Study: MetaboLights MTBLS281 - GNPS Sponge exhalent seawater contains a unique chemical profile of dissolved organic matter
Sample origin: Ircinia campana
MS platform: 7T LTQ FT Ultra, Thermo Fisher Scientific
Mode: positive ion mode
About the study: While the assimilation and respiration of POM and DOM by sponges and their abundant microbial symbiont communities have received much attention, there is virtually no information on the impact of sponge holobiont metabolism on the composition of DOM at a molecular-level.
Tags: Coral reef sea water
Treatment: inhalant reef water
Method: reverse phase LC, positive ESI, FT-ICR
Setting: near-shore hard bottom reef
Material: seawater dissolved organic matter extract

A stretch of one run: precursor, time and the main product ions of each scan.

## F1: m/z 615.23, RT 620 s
327.1478	4
514.8564	4
534.3473	4
539.3577	7
540.3171	9
551.4216	4
553.2528	6
554.3638	4
556.2134	5
561.1115	4
569.9556	5
571.2682	18
572.5049	4
579.0690	23
580.2498	5
583.1816	4
584.3121	4
585.4614	4
596.1613	9
597.1700	100
598.2058	34
605.8796	14

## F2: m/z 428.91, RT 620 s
310.1030	3
342.1118	10
343.0746	4
345.9369	6
349.0694	4
365.0528	5
366.1172	7
367.2471	6
368.0418	4
382.0217	9
383.0826	12
384.1308	11
385.1562	8
392.2595	9
393.1181	23
396.1769	6
397.2492	9
400.0624	4
410.1983	100
411.1220	92
412.2127	8
419.5041	7

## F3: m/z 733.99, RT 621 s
347.3316	4
379.3915	4
490.2713	4
671.4959	6
672.4171	9
673.2491	5
680.3278	5
689.1884	16
690.1802	19
697.0162	6
697.6143	4
698.1810	12
700.9319	8
702.6984	5
706.4924	11
707.5710	5
711.2171	4
712.1712	6
715.1877	100
716.1246	89
716.8836	9
725.2819	5

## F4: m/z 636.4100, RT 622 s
220.9144	3
265.0639	3
309.1330	6
371.2194	3
459.1171	5
503.0851	6
555.1639	3
560.1954	3
576.3294	5
590.1873	5
591.1996	100
591.7864	5
593.2667	5
600.1819	19
601.0303	9
618.0712	73
618.6312	9
619.1976	28
627.5197	3

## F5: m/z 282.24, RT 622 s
98.0089	4
152.0033	13
194.1501	5
222.0677	6
236.1232	15
237.0264	7
238.2092	8
240.2064	5
246.0357	4
247.2227	4
250.1998	6
254.1443	6
264.1534	100
265.0740	19

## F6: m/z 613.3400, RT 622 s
510.4345	5
551.1967	7
567.0841	5
568.2120	4
569.4023	16
570.2731	8
577.2506	14
578.0740	7
581.7349	3
594.3765	6
595.1799	100
596.2410	33
603.6035	4
604.2280	11
604.8147	5

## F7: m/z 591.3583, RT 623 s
175.1287	5
177.0874	8
221.0962	13
265.1328	13
309.0121	11
327.2186	8
353.0694	10
397.1371	10
415.2778	7
459.1895	10
503.1360	19
529.2437	14
530.7307	5
547.0668	37
548.3546	6
555.1099	10
555.8436	6
559.1379	7
572.1285	8
573.0931	100
574.0677	44
581.6357	11

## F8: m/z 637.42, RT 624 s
221.0017	8
265.0451	7
397.2274	6
485.3039	5
504.1886	6
546.9957	5
574.3237	5
575.2059	6
576.4843	4
577.3334	7
591.1587	86
592.1486	100
593.1850	14
594.2712	8
600.9618	9
602.1235	5
605.0701	6
606.5641	4
619.0735	82
619.8306	27
620.6951	12
628.9067	5

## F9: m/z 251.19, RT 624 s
111.0026	14
116.8774	32
135.0876	4
175.0667	29
191.0431	4
193.0161	9
205.0667	12
206.1599	3
207.1151	3
209.1445	3
215.1073	6
219.1146	4
223.0698	8
233.1064	100
234.1102	6

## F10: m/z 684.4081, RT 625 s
227.0963	15
454.2299	15
553.1915	4
570.2115	38
640.2320	7
648.4961	4
666.3018	100
667.1616	6

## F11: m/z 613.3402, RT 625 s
474.1476	5
486.0275	5
514.1934	5
516.3176	10
550.4405	6
552.0741	13
553.3113	6
560.2592	6
568.3686	10
570.2628	27
571.0455	7
578.2207	29
579.0787	18
582.2070	6
583.4769	6
592.3134	10
595.1628	7
596.1130	100
597.1959	42
605.6652	12

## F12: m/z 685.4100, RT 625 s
227.0733	16
228.0518	5
454.2121	17
455.4190	5
471.0440	4
487.3278	4
553.2660	6
557.1371	5
570.2303	60
571.1437	31
640.3199	8
641.3327	5
641.9661	3
648.3165	4
649.2635	6
666.4489	100
667.2884	89
668.3470	9

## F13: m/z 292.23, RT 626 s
166.0713	100
248.1387	4
274.1190	21
275.1250	4

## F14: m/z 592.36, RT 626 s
177.1065	4
221.1896	3
353.0765	5
354.0231	3
416.1241	3
485.9121	4
489.2107	4
503.3386	6
504.3678	4
512.1784	7
528.2525	5
529.1674	3
530.1958	10
547.1641	10
548.2169	15
549.3055	9
556.2592	9
557.1205	10
574.1390	100
575.1594	46
582.9279	9
583.6569	4

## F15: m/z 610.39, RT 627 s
549.1407	7
564.2775	6
565.1229	4
566.1681	12
567.3467	9
574.1397	13
575.0860	12
592.1185	93
593.1761	100
601.4105	5

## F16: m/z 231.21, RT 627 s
89.0761	6
128.0794	12
143.0658	5
170.1380	10
184.9490	3
199.0605	100
202.9807	6
212.9577	23
214.0419	6

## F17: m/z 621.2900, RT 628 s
245.1085	8
259.0909	10
304.1017	12
305.3014	6
426.1925	35
500.2124	8
539.7783	7
541.1841	8
548.2040	4
549.2610	4
557.1768	5
559.2513	14
560.1709	10
575.4258	8
576.5839	4
577.2435	19
578.2141	9
585.2317	23
586.0476	6
602.2954	8
603.1518	100
604.2097	47

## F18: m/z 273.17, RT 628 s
113.9274	3
199.2531	4
200.1585	4
202.1452	5
203.1004	4
213.1434	6
215.1847	6
216.9786	3
219.0924	5
227.0111	26
228.0538	14
229.0170	14
230.1813	5
231.0135	8
240.8960	7
243.1825	6
245.0838	27
255.0414	100
256.0688	18
257.8496	6

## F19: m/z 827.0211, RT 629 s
553.1559	7
576.7120	4
676.6719	4
724.3674	4
747.6293	7
755.1394	4
762.2938	6
764.4383	7
767.0098	9
775.0316	5
776.0463	6
777.4224	6
782.3465	21
783.2419	14
790.0474	8
790.9814	13
791.8403	8
792.4320	5
793.8548	5
804.4786	14
808.2224	100
809.1392	83

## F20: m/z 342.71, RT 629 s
221.2634	4
254.0940	4
261.0910	4
269.0887	5
279.1226	7
282.1205	6
283.1172	12
284.1627	4
296.1276	16
297.0476	19
298.1558	14
299.1971	9
306.0872	10
306.9613	15
310.0735	6
314.2189	7
315.1554	6
324.0910	79
325.0936	100
326.0443	6
328.9695	4
333.8383	37

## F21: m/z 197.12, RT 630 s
133.0384	3
135.0007	51
155.0312	3
160.9750	10
168.9835	3
178.9971	100

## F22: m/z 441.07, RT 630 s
345.1771	3
369.2334	4
377.1052	9
378.0692	6
379.1792	8
380.1585	8
381.2540	3
386.2446	6
393.9804	8
395.0836	12
396.1890	10
397.1071	9
404.0750	7
405.0472	24
406.1096	3
410.3109	4
413.2792	4
422.1789	84
423.0965	100
424.2099	17
431.5135	9
432.4600	9

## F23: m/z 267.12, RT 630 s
126.9895	44
168.0641	3
205.9735	4
207.0534	6
221.0406	15
222.9059	4
224.9516	4
231.1241	5
234.9429	3
239.1529	4
249.0210	100
250.0292	5

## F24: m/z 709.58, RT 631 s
371.0154	4
518.3164	4
562.7015	4
567.0977	6
611.8329	4
628.7665	6
636.1008	5
647.4483	4
649.7436	3
663.0938	3
664.8692	6
665.5065	13
666.3493	11
673.0631	12
674.2537	11
677.2150	8
678.7502	5
691.2113	100
692.1950	35
701.2960	3

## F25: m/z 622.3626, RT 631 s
560.1956	5
568.3660	4
578.2993	9
586.2614	6
587.2097	15
603.4506	3
604.2650	50
605.1761	100
612.9554	4

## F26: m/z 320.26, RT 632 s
120.9904	9
124.0469	3
135.1402	5
148.9550	7
152.1003	3
173.0424	5
177.0767	4
189.0182	3
192.0536	10
215.1903	3
260.1385	8
262.1173	5
274.1745	18
275.1740	7
276.1584	15
283.9680	5
285.3405	4
288.1503	9
292.2190	7
293.1662	3
302.1492	100
303.0782	17

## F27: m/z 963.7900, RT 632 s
431.4024	5
511.2057	11
578.8823	13
679.2582	6
700.0911	5
706.1661	6
756.4233	5
778.3898	6
803.3306	7
815.2659	11
828.2438	9
874.7684	15
881.3776	7
883.1924	9
901.2227	14
917.2655	10
919.2564	15
923.2509	8
926.4640	8
927.4935	9
941.8910	6
945.0644	100

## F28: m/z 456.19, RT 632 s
367.2304	4
392.1118	6
393.3235	5
394.0725	7
395.0519	6
396.0546	9
397.2538	5
410.2006	14
411.2768	21
412.2808	15
413.2032	5
414.3170	4
418.1545	5
420.1891	18
421.1033	17
424.2066	6
426.9918	4
437.1915	38
438.2133	100
439.1082	35
446.6562	9
447.4364	6

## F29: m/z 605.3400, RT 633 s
235.1236	5
429.0939	5
506.7851	4
517.2111	3
525.2932	4
533.2776	4
542.4023	4
543.5363	3
545.3631	4
559.1052	8
560.0289	6
561.2329	8
562.2811	6
564.3053	3
569.2546	11
570.1489	5
573.1804	10
586.4851	4
587.1655	100
588.3066	28
595.8672	3

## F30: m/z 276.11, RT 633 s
128.0190	11
129.0420	5
160.0441	41
160.9574	14
175.0158	3
202.0744	5
206.1911	4
216.1503	8
218.2139	4
220.1142	7
229.2126	4
229.9490	8
230.9246	7
232.0414	12
234.1193	6
240.1444	8
244.1731	5
248.1668	8
257.1962	7
258.1200	100
259.0677	10
266.8197	3

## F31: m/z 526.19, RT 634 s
398.3888	5
426.3200	5
428.0895	5
445.4541	5
446.2081	5
464.0364	13
465.4676	6
466.2628	6
473.2450	6
479.1484	6
480.2390	9
481.1712	13
482.1717	32
489.2285	8
490.1917	26
491.1914	17
494.2585	10
498.3035	5
507.6920	75
508.2466	100
509.1120	45
516.5568	10

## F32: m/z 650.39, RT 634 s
491.2553	6
545.5518	4
588.3412	4
589.2480	12
596.3649	3
597.2766	6
604.2183	3
605.0714	18
606.1543	15
614.1168	21
614.8443	13
622.0966	4
631.6647	5
632.2181	100
633.1484	25
640.5989	4
641.5455	10

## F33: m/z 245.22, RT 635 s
128.0252	9
160.0564	32
227.0801	20
228.1258	100

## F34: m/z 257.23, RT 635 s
114.0075	4
115.0093	5
197.1552	17
198.1540	15
215.1616	5
239.0477	7
240.1432	100

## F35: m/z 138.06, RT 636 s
55.9611	4
59.9598	5
81.9258	16
95.0166	9
95.9007	100
96.8993	49
109.9638	36
111.1424	7
119.9332	50
120.9533	13

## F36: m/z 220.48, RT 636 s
147.0121	5
159.9181	4
161.1713	3
162.1612	4
164.0556	6
165.1016	4
174.1146	17
174.9428	8
176.0259	9
176.9403	5
178.1061	9
179.0056	7
190.1053	4
192.0926	12
193.1521	10
202.0045	100
202.9987	65
204.1015	3
205.1299	5

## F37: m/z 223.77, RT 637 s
137.0047	3
139.0469	4
149.1346	6
161.9964	4
163.0724	43
164.1021	3
165.0158	9
167.1200	3
177.1362	15
178.1471	17
179.0801	9
180.0576	3
180.9664	14
182.0611	7
183.0012	5
195.0845	9
196.1621	10
205.0088	71
206.0393	100
207.0510	7

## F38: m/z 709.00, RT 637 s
551.5373	4
621.1547	3
646.4764	6
647.0735	12
651.0754	4
659.1683	4
663.2350	5
664.1906	23
665.3359	21
672.1903	17
673.1289	22
677.2848	10
678.2632	3
679.8051	6
680.5319	5
682.6599	4
689.7159	10
690.2604	100
691.1942	84
692.4894	6
699.4817	8
700.1499	7

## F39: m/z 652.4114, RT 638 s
547.2006	4
608.1448	4
634.1990	19
635.1661	100

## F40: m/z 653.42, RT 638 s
592.2273	6
609.2255	8
617.0612	4
617.7879	5
621.2805	4
635.1237	61
636.2012	100

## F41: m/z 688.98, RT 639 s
482.0572	6
588.4507	5
609.1185	5
626.2830	7
628.1341	4
630.2418	5
632.2747	4
634.7362	4
635.3441	8
641.9009	5
642.7155	4
644.2587	13
645.1787	11
652.2121	13
653.0872	16
656.1339	4
667.0507	8
670.2009	70
671.1636	100
672.3492	5
679.5290	5
680.4644	5

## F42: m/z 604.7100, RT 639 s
476.3410	5
496.1014	4
516.0471	5
532.3898	5
542.2473	9
548.2950	4
549.9439	8
551.2794	6
558.7678	8
559.4604	8
560.2408	31
561.1757	18
568.1281	22
569.1329	19
573.2968	4
585.2960	10
586.0793	87
586.6364	29
587.1581	100
588.1161	11
595.0602	7
595.6539	7

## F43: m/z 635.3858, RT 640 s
220.9323	8
265.2301	5
309.0958	6
352.8630	8
441.1500	4
503.2451	6
506.2911	4
529.3590	7
547.1583	17
554.3464	4
573.0240	6
574.0313	8
581.0162	7
588.9180	4
591.1812	27
592.1809	4
599.0908	18
599.9827	6
613.3336	5
617.0784	100
618.1644	34
626.2629	5

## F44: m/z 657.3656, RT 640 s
511.4245	4
516.0884	5
525.4333	5
551.2595	5
595.1609	11
596.5137	14
597.3974	4
603.0125	5
611.2902	9
612.3908	7
613.2469	26
621.1185	17
627.9957	5
634.7456	4
639.1946	100
640.1953	27
640.9381	4

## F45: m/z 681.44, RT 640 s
353.1140	4
547.1190	4
619.1375	3
635.1783	100
636.2195	29
637.2847	5
638.2614	3
644.9160	3
646.0767	4
663.1912	38
664.2238	7

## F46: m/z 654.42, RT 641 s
354.1224	3
592.2050	3
593.1797	5
610.1913	8
618.0184	3
618.8568	6
622.1861	4
635.5743	5
636.1981	98
637.1346	100
644.8738	4

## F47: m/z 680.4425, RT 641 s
221.0961	3
264.9502	5
309.0983	5
353.2629	5
396.9422	4
547.1140	4
591.2000	5
620.2156	3
635.2233	100
636.3156	7
644.2423	4
648.3323	3
662.1021	30
663.1134	12
670.6625	4
671.7408	4

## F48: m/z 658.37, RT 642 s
505.4128	5
534.5286	6
544.2649	3
561.7182	4
579.7173	5
594.8914	6
598.1702	9
612.2430	3
613.8348	7
614.4338	14
615.2910	4
621.9993	9
622.7474	10
623.3683	9
626.5477	5
636.3992	5
640.1640	100
641.0325	21
648.7427	10
649.2860	5
650.3487	3
656.8289	13

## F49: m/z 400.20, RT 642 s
266.1857	6
320.1572	5
338.2187	38
346.0633	5
354.2831	5
356.2223	12
364.1711	24
365.1008	6
382.1114	100
383.1621	14
400.2053	4

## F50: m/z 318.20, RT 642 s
132.9384	22
155.0393	10
176.9133	25
185.9366	4
199.0261	30
204.0771	6
220.9660	63
232.1492	9
243.0139	8
256.2814	4
258.2732	5
265.1415	10
272.0599	24
273.1986	17
274.1092	20
275.1398	3
276.2064	5
282.1860	5
290.1783	7
296.0342	11
300.1370	100
300.9705	22

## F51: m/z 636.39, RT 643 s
354.3597	5
502.9941	4
548.4235	8
549.3405	4
556.1732	3
573.0814	7
574.4713	3
582.0588	5
583.1174	8
585.9001	4
590.1938	9
591.3847	7
592.2633	24
593.1246	10
600.1052	15
601.0797	15
604.0825	7
606.2198	7
617.5303	8
618.1711	100
619.0837	57
627.4980	9

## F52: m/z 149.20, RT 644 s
68.8851	5
80.9715	16
102.8614	23
105.0051	17
106.9348	100
107.9438	36
110.9145	6
120.9064	98
122.0537	4
130.9939	70
132.8688	4

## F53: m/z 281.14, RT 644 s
201.1669	3
203.1303	6
207.2022	3
220.9993	14
222.1164	4
222.9832	5
224.9318	3
235.1175	18
236.1080	9
237.0945	7
239.1494	7
245.0984	12
248.9875	5
253.0868	15
262.1422	9
262.9927	100
263.9548	7
264.8499	4

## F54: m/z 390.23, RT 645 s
202.0676	3
220.0967	26
328.2960	14
330.1639	15
336.2597	4
344.1167	8
345.1187	4
346.2401	100
347.0780	9
354.1895	9
355.0927	4
358.1532	6
362.2500	5
372.1594	88
373.0675	13

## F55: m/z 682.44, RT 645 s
274.2987	5
397.1552	6
413.2120	4
442.1091	4
559.4292	5
568.0142	4
578.0629	4
579.7449	7
603.4460	4
610.2193	4
619.1735	4
620.1128	11
622.0709	4
636.2198	30
637.1682	8
638.2012	28
646.2297	17
646.9842	13
651.4075	5
664.0433	100
665.1138	44
672.5862	9

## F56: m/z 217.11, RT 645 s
111.0906	9
128.9902	4
145.1231	4
147.0554	3
155.0268	100
170.9513	7
172.9660	56
174.1285	5
175.1264	9
185.0309	5
188.2348	4
189.1124	15
198.1163	3
198.9864	71
199.8985	7

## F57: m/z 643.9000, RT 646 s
497.9551	5
511.4122	4
515.3626	4
551.2518	4
556.2681	5
579.0868	8
580.6725	4
581.4057	15
582.0807	5
583.2975	5
589.0024	9
598.1644	6
598.6893	7
599.2092	16
600.3411	16
607.2464	17
608.1388	21
622.5459	7
625.1965	100
626.1507	95
627.1353	5
634.6826	20

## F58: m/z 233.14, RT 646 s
173.0509	4
187.0438	3
190.9132	4
204.9756	4
215.0276	19
216.0293	100

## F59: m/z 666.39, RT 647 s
279.0022	3
367.2041	4
538.3769	4
547.2773	3
561.1921	3
585.2490	4
587.0783	4
607.3401	4
622.2590	14
623.1979	7
630.0697	8
631.2710	9
647.7940	6
648.3146	53
649.1586	100
656.7383	5
658.0703	4

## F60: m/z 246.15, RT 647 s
120.9792	3
185.9712	3
199.9793	9
201.1047	3
202.0148	3
214.0944	7
214.9966	100
218.0080	7
228.0810	50
229.0187	8

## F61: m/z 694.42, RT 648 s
326.9893	4
434.1807	6
466.1194	4
502.7560	4
556.3372	5
576.2016	5
580.3891	3
614.3226	4
616.2496	4
630.9963	4
632.1225	7
633.2126	4
648.1321	6
649.1215	25
650.1987	15
656.4553	7
657.8151	4
658.3835	15
659.1825	6
676.1135	100
677.1176	39
684.8483	12

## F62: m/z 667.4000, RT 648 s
429.2264	3
486.2071	3
579.3785	4
603.1371	3
605.2560	5
606.1182	6
607.1983	3
613.1041	5
614.1109	4
622.2438	5
623.2053	16
624.3062	5
631.2281	19
631.9734	8
649.1823	100
650.1902	58
657.6452	6
658.2912	6

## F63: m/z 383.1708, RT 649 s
237.2061	4
294.1635	4
303.2892	3
305.2277	4
319.0592	5
321.2649	6
323.2323	4
337.1805	14
339.2043	8
347.1463	11
348.1245	5
351.0762	5
352.2516	3
355.2959	4
365.0756	100
365.9627	9
374.3754	4
